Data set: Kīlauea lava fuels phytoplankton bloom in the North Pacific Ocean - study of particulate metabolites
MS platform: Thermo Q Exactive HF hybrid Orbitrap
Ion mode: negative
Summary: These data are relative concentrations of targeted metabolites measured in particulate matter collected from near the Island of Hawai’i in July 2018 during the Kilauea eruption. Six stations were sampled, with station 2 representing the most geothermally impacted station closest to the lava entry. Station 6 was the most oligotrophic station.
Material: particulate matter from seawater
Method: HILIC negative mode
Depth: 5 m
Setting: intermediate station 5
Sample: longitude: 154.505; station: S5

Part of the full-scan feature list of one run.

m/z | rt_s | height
106.040 | 33 | 2.0e6
83.024 | 33 | 7.7e5
107.035 | 33 | 3.9e5
60.983 | 38 | 5.2e5
60.008 | 41 | 1.2e6
61.987 | 42 | 3.7e6
106.040 | 44 | 1.5e6
83.024 | 44 | 5.6e5
60.983 | 45 | 5.9e5
255.233 | 51 | 1.4e6
61.987 | 58 | 3.5e6
61.001 | 59 | 6.1e5
106.040 | 59 | 1.1e6
83.024 | 59 | 4.5e5
60.983 | 63 | 5.2e5
61.987 | 68 | 3.5e6
106.040 | 74 | 3.5e5
60.983 | 79 | 5.8e5
61.987 | 82 | 3.3e6
106.040 | 82 | 1.6e6
60.869 | 82 | 3.6e5
106.040 | 86 | 4.9e5
61.987 | 88 | 3.2e6
245.085 | 90 | 6.8e5
321.138 | 91 | 4.1e5
340.159 | 92 | 9.9e5
144.964 | 93 | 1.7e6
61.987 | 95 | 3.3e6
61.115 | 95 | 4.2e5
60.869 | 95 | 3.9e5
293.176 | 95 | 7.7e5
60.983 | 95 | 5.9e5
199.170 | 97 | 3.6e5
61.987 | 100 | 3.1e6
171.138 | 101 | 7.3e5
186.154 | 101 | 4.9e5
253.145 | 101 | 3.7e5
60.869 | 104 | 3.6e5
157.123 | 105 | 1.8e6
172.138 | 105 | 1.1e6
173.118 | 105 | 3.9e5
123.901 | 107 | 3.5e5
60.983 | 108 | 5.9e5
143.107 | 110 | 7.0e5
61.987 | 112 | 3.7e6
60.983 | 116 | 5.0e5
106.040 | 119 | 6.2e5
129.091 | 119 | 4.1e5
242.176 | 121 | 5.4e5
185.027 | 121 | 4.0e5
207.012 | 122 | 8.5e5
76.969 | 123 | 1.9e6
61.001 | 123 | 6.5e5
60.983 | 125 | 6.1e5
383.096 | 127 | 9.2e5
60.869 | 127 | 3.4e5
199.007 | 129 | 6.6e5
106.040 | 130 | 7.5e5
83.024 | 130 | 4.3e5
180.033 | 132 | 4.4e5
115.075 | 134 | 1.2e6
91.021 | 136 | 1.7e7
74.990 | 136 | 2.8e6
92.020 | 136 | 9.9e5
93.000 | 136 | 7.3e5
131.070 | 138 | 6.3e5
237.125 | 139 | 2.0e6
101.060 | 139 | 9.0e5
106.040 | 139 | 3.6e5
169.008 | 139 | 3.6e5
61.987 | 141 | 3.5e6
209.045 | 144 | 4.7e5
74.993 | 145 | 3.9e5
61.987 | 146 | 3.5e6
166.054 | 149 | 4.6e6
61.987 | 150 | 3.2e6
170.996 | 151 | 5.4e5
61.987 | 154 | 3.2e6
106.040 | 154 | 5.7e5
60.983 | 154 | 5.6e5
60.008 | 158 | 1.3e6
60.983 | 158 | 5.3e5
60.869 | 164 | 3.7e5
106.040 | 166 | 9.6e5
60.983 | 166 | 6.1e5
61.987 | 168 | 3.5e6
61.987 | 174 | 2.9e6
339.905 | 174 | 9.4e5
60.869 | 175 | 3.8e5
60.983 | 176 | 6.2e5
61.987 | 178 | 2.7e6
124.990 | 179 | 3.0e6
96.959 | 179 | 2.1e6
116.933 | 182 | 3.8e5
114.935 | 182 | 9.5e5
61.987 | 184 | 2.9e6
337.907 | 186 | 2.1e6
106.040 | 189 | 1.0e6
60.983 | 189 | 5.9e5
107.035 | 189 | 4.2e5
